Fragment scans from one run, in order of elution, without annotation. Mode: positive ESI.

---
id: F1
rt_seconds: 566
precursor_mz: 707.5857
mzs: [117.096, 269.241, 272.202, 282.245, 283.263, 309.143, 365.137, 366.140, 396.436, 551.332, 695.957, 697.012, 703.999, 704.499, 705.012, 705.483, 705.545, 705.589]
intensities: [11.92, 13.99, 11.92, 11.40, 21.77, 11.40, 100.00, 38.35, 11.92, 12.96, 11.92, 14.51, 27.47, 23.32, 11.92, 32.13, 13.99, 22.80]

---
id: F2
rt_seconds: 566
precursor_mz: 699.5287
mzs: [115.110, 173.154, 231.196, 243.176, 687.497, 687.999, 696.009, 696.511, 697.012, 697.510, 698.013]
intensities: [4.05, 5.15, 4.15, 2.07, 2.51, 2.78, 68.95, 100.00, 48.88, 11.61, 9.33]

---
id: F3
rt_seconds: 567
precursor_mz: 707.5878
mzs: [173.153, 277.926, 283.177, 283.275, 365.134, 366.138, 369.791, 618.918, 686.528, 696.011, 699.042, 699.536, 703.999, 704.391, 704.502, 704.995, 705.509, 705.999]
intensities: [33.77, 10.83, 9.17, 10.00, 100.00, 15.00, 12.50, 10.00, 9.59, 12.92, 10.00, 24.17, 40.43, 10.00, 60.42, 21.26, 24.59, 10.00]

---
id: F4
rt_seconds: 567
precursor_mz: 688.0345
mzs: [115.112, 117.092, 173.153, 231.195, 233.172, 269.718, 270.219, 272.196, 289.237, 298.741, 301.217, 301.728, 327.756, 357.284, 685.018, 685.520, 686.020, 686.513]
intensities: [19.04, 17.99, 49.78, 38.50, 15.89, 24.89, 17.99, 12.55, 14.65, 20.08, 14.01, 13.60, 23.65, 14.86, 100.00, 73.63, 49.78, 32.42]

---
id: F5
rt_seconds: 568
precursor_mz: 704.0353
mzs: [173.152, 252.163, 284.816, 312.748, 323.299, 365.137, 366.140, 371.245, 510.897, 680.480, 700.002, 700.491, 700.870, 700.995, 701.204, 701.517, 702.183, 702.487]
intensities: [39.52, 12.50, 17.00, 12.50, 11.50, 100.00, 38.00, 12.00, 12.00, 13.00, 45.52, 34.49, 12.00, 18.51, 17.00, 17.00, 18.51, 17.50]

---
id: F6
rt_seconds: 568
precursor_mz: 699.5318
mzs: [115.111, 173.153, 214.155, 231.195, 272.196, 301.216, 687.495, 696.010, 696.511, 697.013, 697.513, 698.016]
intensities: [3.10, 7.26, 2.36, 3.00, 2.26, 2.11, 2.41, 79.35, 100.00, 59.52, 17.64, 6.21]

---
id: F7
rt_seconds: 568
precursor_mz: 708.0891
mzs: [115.110, 117.090, 173.154, 233.179, 251.160, 280.181, 312.740, 365.137, 366.138, 482.874, 699.538, 700.032, 703.995, 704.306, 704.496, 704.992, 705.497, 706.469]
intensities: [27.70, 26.67, 46.17, 17.43, 12.82, 15.90, 12.82, 100.00, 28.20, 17.43, 17.95, 16.93, 20.52, 13.85, 48.70, 95.39, 16.93, 96.43]

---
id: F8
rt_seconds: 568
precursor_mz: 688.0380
mzs: [115.112, 117.090, 173.153, 174.155, 231.194, 233.176, 269.717, 270.221, 272.196, 290.232, 291.216, 298.743, 327.760, 330.236, 685.018, 685.521, 686.018, 686.517]
intensities: [26.93, 17.70, 62.30, 12.01, 31.86, 23.89, 16.81, 14.16, 11.38, 8.59, 11.38, 20.35, 13.40, 10.62, 100.00, 72.71, 33.01, 14.79]

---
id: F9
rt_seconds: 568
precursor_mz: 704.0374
mzs: [115.111, 117.087, 173.152, 231.204, 310.281, 365.133, 366.139, 501.319, 553.451, 685.017, 695.487, 699.062, 699.986, 700.494, 700.855, 700.998, 701.528, 702.506]
intensities: [26.67, 17.33, 61.35, 24.00, 19.34, 100.00, 56.69, 18.01, 16.00, 21.33, 19.34, 16.67, 46.69, 29.34, 31.33, 40.68, 24.00, 22.01]

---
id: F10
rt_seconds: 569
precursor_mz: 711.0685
mzs: [115.113, 117.088, 173.153, 175.128, 359.254, 365.139, 607.384, 685.525, 699.046, 706.971, 707.545, 707.971, 708.046, 708.475, 708.552, 708.999, 709.051, 709.550]
intensities: [6.48, 13.35, 8.91, 8.30, 5.47, 14.98, 7.89, 7.09, 6.68, 7.09, 44.53, 7.29, 100.00, 6.88, 60.74, 6.07, 24.08, 17.21]

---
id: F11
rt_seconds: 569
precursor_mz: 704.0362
mzs: [115.112, 116.113, 117.092, 173.153, 233.175, 309.215, 309.279, 365.135, 366.139, 695.494, 699.993, 700.487, 700.527, 700.868, 701.006, 701.507, 701.539, 702.528]
intensities: [46.97, 17.21, 16.75, 41.40, 20.00, 18.61, 14.88, 100.00, 20.00, 16.75, 68.83, 90.27, 32.09, 21.40, 36.28, 20.00, 20.00, 25.58]

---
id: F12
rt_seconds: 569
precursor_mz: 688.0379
mzs: [115.112, 117.091, 173.153, 175.133, 231.196, 233.175, 243.175, 269.720, 289.237, 298.739, 301.217, 327.762, 330.240, 356.782, 685.018, 685.519, 686.021, 686.523]
intensities: [25.15, 27.91, 71.29, 18.92, 53.08, 23.65, 14.99, 32.76, 17.19, 24.91, 13.72, 20.76, 11.99, 10.72, 100.00, 80.18, 31.71, 17.07]

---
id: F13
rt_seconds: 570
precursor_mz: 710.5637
mzs: [115.111, 173.154, 365.135, 366.145, 685.011, 685.520, 686.025, 699.028, 699.550, 706.471, 706.973, 707.482, 707.547, 707.975, 708.048, 708.472, 708.552, 709.052]
intensities: [4.26, 11.32, 17.88, 4.62, 5.11, 4.14, 4.50, 9.12, 4.38, 4.14, 16.78, 15.58, 80.91, 6.93, 100.00, 4.02, 44.04, 13.99]

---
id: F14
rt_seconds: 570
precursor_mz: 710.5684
mzs: [117.090, 173.153, 231.198, 365.139, 366.138, 685.002, 685.511, 699.527, 700.029, 706.469, 706.972, 707.475, 707.547, 707.976, 708.049, 708.248, 708.552, 709.050]
intensities: [3.77, 4.50, 3.03, 9.18, 6.70, 4.50, 4.22, 2.85, 3.31, 5.79, 14.70, 8.54, 78.12, 7.17, 100.00, 2.57, 50.15, 22.40]

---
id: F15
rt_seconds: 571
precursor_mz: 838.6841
mzs: [115.080, 115.112, 173.153, 175.128, 185.131, 221.130, 233.173, 243.183, 303.960, 353.803, 365.138, 551.507, 698.481, 699.002, 707.481, 836.094, 836.629, 837.118]
intensities: [63.04, 86.99, 89.13, 71.76, 58.72, 50.00, 95.64, 45.67, 45.67, 52.18, 52.18, 47.82, 100.00, 82.63, 47.82, 47.82, 56.54, 50.00]

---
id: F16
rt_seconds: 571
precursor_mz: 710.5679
mzs: [115.111, 117.091, 145.122, 173.154, 175.133, 337.274, 365.137, 366.143, 699.033, 706.477, 706.975, 707.474, 707.548, 707.978, 708.049, 708.479, 708.552, 709.051]
intensities: [7.81, 3.63, 3.29, 6.30, 2.94, 2.94, 7.95, 5.69, 4.45, 6.44, 8.76, 11.23, 76.22, 4.93, 100.00, 3.22, 48.90, 19.31]

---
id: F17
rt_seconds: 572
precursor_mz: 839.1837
mzs: [115.112, 117.092, 166.128, 173.153, 241.197, 337.102, 422.351, 651.938, 694.029, 698.997, 779.434, 780.773, 835.577, 836.017, 836.294, 836.567, 837.291, 837.551]
intensities: [100.00, 66.01, 49.04, 79.23, 41.50, 43.39, 43.39, 43.39, 43.39, 75.46, 50.93, 50.93, 45.27, 52.81, 45.27, 64.12, 49.04, 45.27]

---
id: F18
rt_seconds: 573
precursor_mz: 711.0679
mzs: [115.110, 117.088, 173.154, 289.241, 365.137, 366.142, 685.020, 694.561, 695.059, 706.978, 707.477, 707.548, 707.976, 708.049, 708.486, 708.550, 709.054, 709.552]
intensities: [8.18, 5.96, 9.81, 4.56, 16.47, 5.26, 4.79, 4.79, 4.91, 4.56, 7.59, 53.27, 5.84, 100.00, 6.89, 47.90, 17.53, 18.58]

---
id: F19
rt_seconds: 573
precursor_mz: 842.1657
mzs: [107.973, 115.075, 115.112, 117.088, 173.154, 174.157, 231.198, 289.234, 309.250, 319.236, 337.111, 365.140, 699.491, 838.635, 839.140, 839.636, 840.139, 840.644]
intensities: [11.71, 10.04, 16.74, 22.18, 24.27, 9.63, 15.89, 11.30, 11.71, 10.04, 14.65, 13.81, 12.13, 64.01, 100.00, 78.66, 60.69, 15.89]

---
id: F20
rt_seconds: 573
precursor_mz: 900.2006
mzs: [115.112, 116.113, 117.092, 173.153, 174.159, 175.133, 231.197, 233.170, 243.174, 369.257, 698.485, 698.984, 784.549, 896.676, 897.180, 897.679, 898.184, 898.683]
intensities: [20.46, 5.52, 12.18, 26.90, 5.52, 8.73, 23.68, 15.64, 10.11, 6.67, 12.18, 8.04, 5.75, 77.00, 100.00, 90.58, 21.37, 14.94]

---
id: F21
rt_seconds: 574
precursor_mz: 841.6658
mzs: [115.111, 117.093, 173.153, 175.133, 214.153, 231.194, 233.169, 269.176, 337.109, 347.279, 830.112, 832.786, 838.293, 838.638, 838.841, 839.138, 839.638, 840.138]
intensities: [11.20, 10.09, 20.46, 7.85, 7.01, 18.49, 8.41, 7.01, 7.85, 6.72, 13.73, 7.28, 8.96, 100.00, 8.69, 95.56, 70.62, 51.56]

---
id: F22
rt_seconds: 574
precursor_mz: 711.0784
mzs: [117.093, 173.149, 269.098, 365.139, 366.141, 367.131, 699.518, 706.967, 707.469, 707.547, 707.851, 707.967, 708.047, 708.404, 708.473, 708.548, 709.046, 709.549]
intensities: [5.99, 8.42, 7.76, 21.07, 7.32, 5.76, 6.65, 11.08, 7.10, 67.63, 5.76, 10.20, 100.00, 5.99, 11.31, 40.14, 23.73, 7.54]

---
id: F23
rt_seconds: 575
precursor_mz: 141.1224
mzs: [80.015, 98.072, 99.079, 100.109, 112.086, 113.100, 118.967]
intensities: [11.84, 12.42, 11.84, 13.61, 100.00, 14.20, 11.24]

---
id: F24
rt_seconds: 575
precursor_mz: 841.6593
mzs: [115.112, 116.117, 117.090, 145.123, 173.153, 175.132, 231.191, 233.173, 255.156, 371.236, 539.928, 698.496, 706.465, 838.273, 838.634, 839.138, 839.641, 840.141]
intensities: [12.26, 6.35, 6.94, 4.14, 6.50, 6.65, 7.24, 5.02, 4.73, 5.47, 4.28, 6.65, 4.43, 5.47, 60.55, 100.00, 40.48, 28.52]

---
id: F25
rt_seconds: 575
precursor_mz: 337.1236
mzs: [107.964, 151.099, 184.887, 283.130, 322.312, 335.187]
intensities: [100.00, 51.07, 29.80, 44.71, 42.58, 29.80]

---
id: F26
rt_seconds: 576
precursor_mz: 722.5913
mzs: [115.111, 117.091, 158.124, 173.153, 278.725, 283.261, 328.313, 539.421, 670.227, 696.493, 706.704, 714.029, 714.550, 715.040, 719.876, 720.215, 720.544, 721.028]
intensities: [69.06, 100.00, 28.58, 88.13, 29.77, 60.72, 39.28, 33.35, 30.95, 33.35, 29.77, 66.69, 46.44, 34.53, 45.25, 60.72, 29.77, 44.06]

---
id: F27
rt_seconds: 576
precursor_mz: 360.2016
mzs: [105.033, 107.967, 163.075, 164.077, 225.265, 232.086, 248.241]
intensities: [19.13, 15.30, 100.00, 7.38, 6.29, 5.19, 5.74]

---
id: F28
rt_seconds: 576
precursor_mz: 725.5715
mzs: [117.089, 173.147, 195.145, 231.196, 233.172, 302.711, 310.304, 337.108, 365.136, 371.247, 714.031, 714.541, 715.040, 716.519, 722.550, 723.055, 723.553, 724.055]
intensities: [15.59, 9.87, 6.23, 6.75, 6.23, 6.75, 8.31, 6.49, 8.57, 8.83, 7.01, 8.57, 7.53, 7.28, 100.00, 88.57, 56.35, 17.92]

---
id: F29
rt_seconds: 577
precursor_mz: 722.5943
mzs: [115.073, 159.138, 173.152, 175.135, 231.193, 233.174, 291.217, 327.759, 371.243, 705.504, 714.042, 714.538, 715.054, 715.220, 715.538, 717.021, 720.208, 720.555]
intensities: [27.28, 27.28, 100.00, 37.67, 57.79, 25.99, 20.78, 23.39, 21.43, 23.39, 27.93, 25.99, 22.74, 36.38, 21.43, 35.71, 38.32, 26.63]

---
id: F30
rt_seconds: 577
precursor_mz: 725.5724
mzs: [107.966, 115.110, 173.154, 175.136, 231.193, 233.169, 269.713, 310.309, 356.783, 365.138, 714.034, 714.533, 716.516, 722.554, 723.055, 723.555, 723.641, 724.054]
intensities: [4.24, 6.71, 16.14, 6.71, 3.77, 4.83, 4.48, 4.36, 5.07, 4.59, 5.65, 6.36, 4.24, 100.00, 80.66, 42.16, 4.12, 16.49]

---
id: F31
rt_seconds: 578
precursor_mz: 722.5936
mzs: [115.111, 117.091, 157.122, 173.153, 174.158, 175.132, 231.193, 233.175, 311.218, 366.135, 714.036, 714.538, 715.044, 716.519, 720.217, 720.561, 720.635, 720.880]
intensities: [50.82, 68.68, 31.89, 100.00, 23.79, 29.74, 41.07, 36.77, 21.08, 21.08, 50.82, 49.73, 39.47, 20.54, 55.68, 35.14, 19.46, 20.01]

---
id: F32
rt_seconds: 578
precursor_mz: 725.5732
mzs: [115.113, 117.091, 159.138, 173.153, 174.156, 175.133, 231.196, 233.174, 269.721, 429.281, 714.044, 714.536, 717.025, 722.552, 723.056, 723.177, 723.555, 724.061]
intensities: [5.97, 7.79, 2.68, 10.74, 4.36, 6.11, 4.16, 3.83, 3.09, 3.16, 3.29, 6.24, 3.56, 98.54, 100.00, 3.49, 44.82, 17.38]

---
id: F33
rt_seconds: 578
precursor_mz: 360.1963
mzs: [105.032, 107.969, 121.064, 163.076, 164.077, 177.113, 189.950, 192.945, 235.174, 313.293]
intensities: [26.73, 8.59, 4.53, 100.00, 15.04, 4.77, 5.49, 4.77, 5.25, 4.53]

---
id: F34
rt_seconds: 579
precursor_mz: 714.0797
mzs: [115.112, 159.138, 173.155, 175.136, 197.122, 231.193, 233.172, 243.175, 270.222, 291.222, 298.739, 301.211, 349.256, 385.804, 386.808, 443.844, 711.036, 712.568]
intensities: [34.99, 27.13, 100.00, 17.85, 17.85, 79.97, 42.85, 21.43, 33.56, 29.28, 58.56, 30.00, 18.57, 18.57, 19.28, 24.28, 22.85, 22.85]

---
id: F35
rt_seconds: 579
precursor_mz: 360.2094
mzs: [105.033, 106.037, 107.966, 123.940, 135.106, 148.006, 149.057, 163.075, 164.078, 190.906, 192.955, 217.087, 226.946]
intensities: [30.35, 5.06, 12.36, 6.37, 5.06, 4.31, 3.93, 100.00, 5.80, 7.49, 4.12, 3.74, 3.93]

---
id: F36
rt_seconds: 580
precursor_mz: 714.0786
mzs: [115.113, 116.115, 117.090, 173.154, 231.198, 233.174, 269.718, 272.701, 289.233, 291.219, 301.217, 327.766, 328.263, 330.236, 349.260, 356.782, 366.313, 598.461]
intensities: [50.59, 18.67, 27.11, 100.00, 62.63, 24.09, 66.26, 33.13, 19.27, 23.49, 25.91, 39.76, 18.07, 24.69, 17.47, 25.29, 21.08, 24.09]

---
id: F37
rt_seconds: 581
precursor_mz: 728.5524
mzs: [173.154, 214.154, 272.193, 717.023, 724.564, 725.033, 725.534, 726.035, 726.535, 727.031]
intensities: [5.26, 2.41, 2.05, 2.03, 2.05, 71.68, 100.00, 53.22, 15.86, 5.83]

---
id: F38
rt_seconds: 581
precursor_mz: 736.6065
mzs: [115.108, 117.090, 159.143, 173.155, 174.170, 176.138, 200.953, 231.198, 237.050, 289.235, 394.811, 670.491, 733.008, 733.525, 734.016, 734.401, 734.515, 735.025]
intensities: [24.41, 29.92, 17.32, 48.04, 25.21, 18.91, 16.54, 32.30, 18.11, 22.06, 22.06, 19.69, 88.23, 79.55, 100.00, 18.91, 30.73, 28.35]

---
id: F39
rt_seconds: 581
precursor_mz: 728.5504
mzs: [115.112, 173.153, 231.197, 725.032, 725.535, 726.035, 726.536, 727.037]
intensities: [4.76, 5.08, 2.55, 58.59, 100.00, 58.64, 20.90, 3.98]

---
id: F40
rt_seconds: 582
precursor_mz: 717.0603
mzs: [115.113, 117.091, 173.153, 175.133, 214.156, 231.196, 232.195, 233.173, 269.720, 289.240, 301.718, 327.765, 328.265, 347.281, 714.041, 714.541, 715.043, 715.540]
intensities: [27.03, 36.47, 78.12, 15.67, 15.67, 17.30, 23.78, 46.75, 30.54, 18.38, 17.83, 14.60, 16.49, 23.24, 100.00, 83.25, 50.29, 14.32]

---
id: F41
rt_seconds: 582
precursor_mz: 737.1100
mzs: [115.111, 117.088, 173.153, 175.135, 297.281, 309.207, 337.105, 366.138, 477.360, 511.816, 669.112, 732.254, 733.023, 733.517, 734.022, 734.514, 735.015, 735.493]
intensities: [17.46, 23.29, 31.54, 26.21, 11.65, 12.13, 15.52, 10.67, 11.16, 11.16, 14.08, 10.67, 23.29, 44.16, 60.16, 30.58, 19.41, 100.00]

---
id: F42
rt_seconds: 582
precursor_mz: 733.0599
mzs: [115.110, 117.092, 173.154, 241.207, 298.739, 299.723, 309.282, 446.267, 449.656, 498.367, 564.820, 724.510, 729.015, 729.516, 730.001, 730.036, 730.521, 731.548]
intensities: [57.11, 55.68, 100.00, 32.85, 32.85, 32.85, 50.00, 42.85, 35.69, 34.28, 55.68, 39.98, 81.40, 57.11, 45.71, 59.98, 54.25, 39.98]

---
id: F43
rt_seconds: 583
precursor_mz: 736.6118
mzs: [115.109, 117.091, 118.092, 173.153, 226.954, 231.197, 284.806, 445.265, 547.397, 726.538, 728.070, 729.527, 732.393, 733.016, 733.518, 734.020, 734.526, 735.028]
intensities: [31.46, 32.98, 12.68, 16.23, 12.17, 11.16, 13.20, 11.67, 12.17, 11.67, 22.84, 13.20, 12.68, 55.29, 100.00, 45.67, 29.93, 21.31]

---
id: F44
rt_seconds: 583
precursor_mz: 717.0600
mzs: [115.111, 117.090, 173.154, 214.154, 231.195, 233.175, 269.720, 270.218, 290.236, 291.211, 298.739, 299.242, 356.782, 385.809, 714.038, 714.543, 715.043, 715.544]
intensities: [28.12, 13.92, 62.84, 12.48, 21.80, 24.68, 15.64, 11.62, 10.33, 10.76, 18.80, 9.47, 9.90, 11.62, 90.23, 100.00, 34.86, 16.64]

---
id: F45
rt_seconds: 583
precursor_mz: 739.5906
mzs: [115.111, 117.091, 173.154, 231.196, 429.290, 650.690, 716.519, 728.544, 735.489, 735.997, 736.502, 736.568, 737.004, 737.072, 737.211, 737.509, 737.569, 738.067]
intensities: [14.18, 8.89, 12.26, 7.45, 10.34, 6.73, 9.14, 8.89, 20.43, 22.84, 15.38, 96.88, 19.95, 100.00, 8.17, 11.54, 59.38, 35.11]

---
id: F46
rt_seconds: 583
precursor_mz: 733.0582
mzs: [115.112, 173.154, 307.751, 338.209, 698.494, 698.788, 724.493, 725.000, 725.501, 728.507, 728.566, 729.016, 729.523, 730.014, 730.526, 730.563, 730.903, 731.236]
intensities: [24.18, 18.54, 12.50, 11.29, 10.49, 12.50, 11.69, 15.32, 11.69, 14.51, 16.13, 100.00, 58.87, 31.05, 21.36, 20.16, 21.77, 33.46]

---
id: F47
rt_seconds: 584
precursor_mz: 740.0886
mzs: [117.091, 118.097, 159.140, 173.155, 231.195, 233.179, 354.305, 716.506, 735.493, 735.995, 736.502, 736.570, 736.992, 737.069, 737.506, 737.572, 738.072, 738.581]
intensities: [8.25, 5.77, 6.39, 9.90, 10.72, 8.66, 5.98, 6.81, 11.55, 8.04, 8.04, 65.58, 11.96, 100.00, 9.90, 79.20, 23.71, 7.42]

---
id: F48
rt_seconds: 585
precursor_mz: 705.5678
mzs: [115.112, 117.092, 157.131, 166.123, 173.154, 175.132, 231.194, 232.190, 233.177, 235.184, 248.198, 289.240, 347.279, 365.137, 366.139, 466.347, 657.476, 702.854]
intensities: [18.59, 16.99, 8.01, 7.69, 34.30, 11.54, 15.38, 8.33, 11.22, 8.01, 7.69, 11.54, 12.50, 100.00, 16.03, 8.97, 11.54, 11.22]

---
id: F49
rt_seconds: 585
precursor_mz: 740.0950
mzs: [115.111, 173.154, 175.131, 232.207, 239.235, 252.192, 327.920, 714.546, 715.042, 728.559, 736.495, 736.568, 737.073, 737.505, 737.572, 738.074, 738.500, 738.587]
intensities: [13.38, 20.84, 5.04, 6.14, 5.26, 5.26, 5.26, 5.92, 7.46, 5.26, 17.10, 64.89, 100.00, 7.24, 60.30, 23.90, 7.02, 8.77]

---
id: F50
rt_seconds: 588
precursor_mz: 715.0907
mzs: [115.112, 117.091, 173.154, 174.157, 231.199, 233.175, 269.725, 270.220, 272.195, 289.237, 290.241, 291.215, 298.744, 327.761, 328.769, 330.244, 347.280, 356.782]
intensities: [27.63, 38.15, 100.00, 24.92, 31.52, 26.47, 35.81, 19.47, 22.58, 17.13, 21.41, 19.47, 34.26, 17.13, 18.30, 17.91, 19.47, 31.14]

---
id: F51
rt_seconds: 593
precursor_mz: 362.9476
mzs: [105.031, 158.963, 163.076, 164.077, 188.105, 226.952, 232.066, 319.286]
intensities: [83.69, 100.00, 81.64, 40.82, 53.08, 59.18, 38.77, 38.77]

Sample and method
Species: Homo sapiens
Mass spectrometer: maXis
Study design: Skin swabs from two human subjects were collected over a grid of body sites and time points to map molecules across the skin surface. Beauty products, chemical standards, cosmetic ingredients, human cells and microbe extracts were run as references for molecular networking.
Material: skin swab
Study: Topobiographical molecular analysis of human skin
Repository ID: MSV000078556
